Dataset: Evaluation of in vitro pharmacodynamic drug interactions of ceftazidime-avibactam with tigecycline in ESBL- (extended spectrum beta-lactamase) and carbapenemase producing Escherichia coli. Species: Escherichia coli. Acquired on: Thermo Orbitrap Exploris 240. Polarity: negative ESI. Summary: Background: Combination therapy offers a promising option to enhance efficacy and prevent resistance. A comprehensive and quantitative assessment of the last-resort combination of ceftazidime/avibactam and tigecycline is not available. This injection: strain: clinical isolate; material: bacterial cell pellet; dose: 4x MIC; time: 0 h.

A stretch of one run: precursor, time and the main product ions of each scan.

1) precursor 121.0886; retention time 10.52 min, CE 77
<pre>
121.089 100
80.046 13
</pre>

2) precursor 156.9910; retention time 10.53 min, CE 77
<pre>
125.511 5
60.986 5
59.014 100
57.219 5
53.190 5
45.460 5
</pre>

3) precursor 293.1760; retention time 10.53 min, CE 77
<pre>
236.105 70
221.155 100
220.146 58
192.118 15
141.933 10
75.998 11
</pre>

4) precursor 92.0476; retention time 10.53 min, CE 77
<pre>
92.047 100
65.015 22
51.940 14
</pre>

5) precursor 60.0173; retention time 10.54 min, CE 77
<pre>
60.017 100
</pre>

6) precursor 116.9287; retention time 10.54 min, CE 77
<pre>
116.929 100
99.926 38
73.030 4
</pre>

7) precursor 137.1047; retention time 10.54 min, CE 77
<pre>
137.105 100
99.926 15
94.981 11
76.970 10
</pre>

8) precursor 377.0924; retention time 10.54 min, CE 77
<pre>
223.857 72
197.001 100
171.010 92
168.994 76
76.030 73
57.948 71
</pre>

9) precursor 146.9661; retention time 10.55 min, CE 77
<pre>
61.988 100
</pre>

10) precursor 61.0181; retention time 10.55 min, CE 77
<pre>
61.018 100
</pre>

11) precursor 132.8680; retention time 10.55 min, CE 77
<pre>
132.868 100
121.523 5
94.335 6
49.810 5
</pre>

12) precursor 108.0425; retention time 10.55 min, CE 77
<pre>
108.043 40
80.239 12
77.028 100
76.510 12
41.122 12
</pre>

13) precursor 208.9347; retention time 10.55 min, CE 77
<pre>
148.696 100
137.426 68
127.655 68
113.941 65
100.363 71
95.769 76
77.551 65
49.662 62
</pre>

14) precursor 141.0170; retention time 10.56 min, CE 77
<pre>
59.014 100
</pre>

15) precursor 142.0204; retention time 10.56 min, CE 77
<pre>
118.011 7
92.105 6
60.017 100
59.014 84
</pre>

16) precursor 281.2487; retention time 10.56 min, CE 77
<pre>
281.249 100
103.427 9
</pre>

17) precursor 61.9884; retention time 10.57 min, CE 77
<pre>
61.988 100
45.994 7
</pre>

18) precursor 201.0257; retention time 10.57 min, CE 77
<pre>
201.026 4
157.036 5
59.014 100
</pre>

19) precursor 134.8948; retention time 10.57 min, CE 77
<pre>
134.895 100
115.064 2
108.037 2
99.926 10
81.078 2
</pre>

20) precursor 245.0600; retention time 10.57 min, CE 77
<pre>
171.110 14
160.083 100
94.017 14
61.988 59
</pre>

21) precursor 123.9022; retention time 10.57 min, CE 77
<pre>
123.902 100
119.133 8
88.252 8
59.090 7
55.514 7
53.117 8
</pre>

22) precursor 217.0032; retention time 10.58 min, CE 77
<pre>
217.003 15
174.993 35
59.014 100
</pre>

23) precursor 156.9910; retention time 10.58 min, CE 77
<pre>
75.454 7
74.644 5
59.014 100
46.251 6
42.090 5
</pre>

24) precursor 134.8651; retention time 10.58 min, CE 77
<pre>
134.866 100
99.926 23
98.588 5
68.283 4
41.647 5
</pre>

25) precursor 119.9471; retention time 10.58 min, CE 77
<pre>
89.897 9
77.970 9
65.920 10
61.988 100
</pre>

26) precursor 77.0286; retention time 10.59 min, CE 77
<pre>
77.029 100
71.663 20
64.043 19
42.470 20
</pre>

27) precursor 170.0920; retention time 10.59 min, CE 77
<pre>
170.092 82
153.065 100
95.349 79
69.388 87
66.435 87
</pre>

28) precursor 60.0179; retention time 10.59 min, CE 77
<pre>
60.017 100
</pre>

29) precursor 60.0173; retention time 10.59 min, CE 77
<pre>
60.017 100
</pre>

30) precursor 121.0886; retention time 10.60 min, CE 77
<pre>
121.089 100
94.003 11
41.845 14
</pre>

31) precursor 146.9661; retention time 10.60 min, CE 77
<pre>
61.988 100
</pre>

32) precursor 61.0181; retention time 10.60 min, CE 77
<pre>
61.018 100
</pre>

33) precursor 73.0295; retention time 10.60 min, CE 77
<pre>
73.030 100
53.381 6
</pre>

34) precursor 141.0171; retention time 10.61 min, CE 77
<pre>
59.014 100
</pre>

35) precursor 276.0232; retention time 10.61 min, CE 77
<pre>
229.015 60
226.997 30
197.000 41
187.005 23
185.024 54
171.009 70
168.993 100
98.063 33
</pre>

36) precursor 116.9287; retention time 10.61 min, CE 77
<pre>
116.929 100
99.926 33
94.401 3
94.262 3
73.029 6
63.366 3
</pre>

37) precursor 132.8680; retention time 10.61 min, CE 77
<pre>
132.868 100
110.062 6
73.080 5
</pre>

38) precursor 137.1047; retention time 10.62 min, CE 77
<pre>
137.105 100
95.132 8
94.981 13
</pre>

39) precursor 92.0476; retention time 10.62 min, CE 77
<pre>
92.048 100
65.015 26
62.776 14
46.148 13
41.369 11
</pre>

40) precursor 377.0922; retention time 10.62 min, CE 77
<pre>
368.172 100
197.002 87
160.081 89
128.108 88
</pre>
